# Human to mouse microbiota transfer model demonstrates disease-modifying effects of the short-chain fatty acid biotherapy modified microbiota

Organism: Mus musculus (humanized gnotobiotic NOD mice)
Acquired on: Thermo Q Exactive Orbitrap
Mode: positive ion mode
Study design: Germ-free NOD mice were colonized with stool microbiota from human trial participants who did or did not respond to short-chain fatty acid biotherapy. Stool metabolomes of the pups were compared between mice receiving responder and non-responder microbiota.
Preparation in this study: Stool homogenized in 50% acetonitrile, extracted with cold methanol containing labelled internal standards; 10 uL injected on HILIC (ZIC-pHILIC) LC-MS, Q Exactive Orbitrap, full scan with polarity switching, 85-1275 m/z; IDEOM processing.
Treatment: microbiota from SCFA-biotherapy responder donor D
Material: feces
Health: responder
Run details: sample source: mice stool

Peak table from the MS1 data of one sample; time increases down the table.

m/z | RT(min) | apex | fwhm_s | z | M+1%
339.169 | 11.32 | 1.2e6 | 14 | - | -
213.097 | 11.34 | 2.5e6 | 56 | - | -
303.138 | 11.34 | 1.9e6 | 28 | - | -
346.149 | 11.34 | 1.6e6 | 21 | - | -
288.088 | 11.34 | 1.2e6 | 17 | - | -
367.150 | 11.37 | 1.7e6 | 27 | - | -
159.077 | 11.37 | 1.6e6 | 12 | - | -
331.235 | 11.37 | 1.4e6 | 37 | - | -
296.074 | 11.38 | 2.5e6 | 16 | - | -
224.129 | 11.38 | 1.5e6 | 25 | - | -
328.152 | 11.38 | 1.4e6 | 16 | - | -
310.091 | 11.38 | 1.1e6 | 70 | - | -
194.082 | 11.38 | 1.1e6 | 20 | - | -
156.072 | 11.40 | 4.2e6 | 15 | - | -
277.118 | 11.40 | 3.6e6 | 20 | - | -
104.053 | 11.40 | 3.0e6 | 15 | - | -
309.108 | 11.40 | 2.0e6 | 27 | - | -
375.224 | 11.40 | 1.7e6 | 22 | - | -
314.172 | 11.40 | 1.7e6 | 16 | - | -
345.130 | 11.40 | 1.7e6 | 19 | - | -
341.171 | 11.40 | 1.5e6 | 24 | - | -
357.165 | 11.41 | 2.4e6 | 28 | - | -
111.055 | 11.43 | 2.7e6 | 16 | - | -
182.103 | 11.43 | 2.1e6 | 15 | - | -
221.114 | 11.43 | 1.2e6 | 36 | - | -
350.137 | 11.43 | 1.2e6 | 25 | - | -
186.088 | 11.45 | 2.2e6 | 17 | - | -
277.104 | 11.45 | 1.5e6 | 54 | - | -
280.140 | 11.46 | 3.9e6 | 29 | - | -
308.169 | 11.46 | 2.0e6 | 15 | - | -
306.119 | 11.46 | 1.4e6 | 16 | - | -
203.092 | 11.46 | 1.1e6 | 17 | - | -
236.150 | 11.48 | 4.2e6 | 16 | - | -
178.108 | 11.48 | 2.4e6 | 41 | - | -
329.171 | 11.48 | 1.4e6 | 58 | - | -
344.092 | 11.48 | 1.3e6 | 14 | - | -
251.140 | 11.49 | 1.9e6 | 18 | - | -
231.134 | 11.49 | 1.6e6 | 23 | - | -
282.109 | 11.49 | 1.2e6 | 49 | - | -
228.048 | 11.49 | 1.1e6 | 17 | - | -
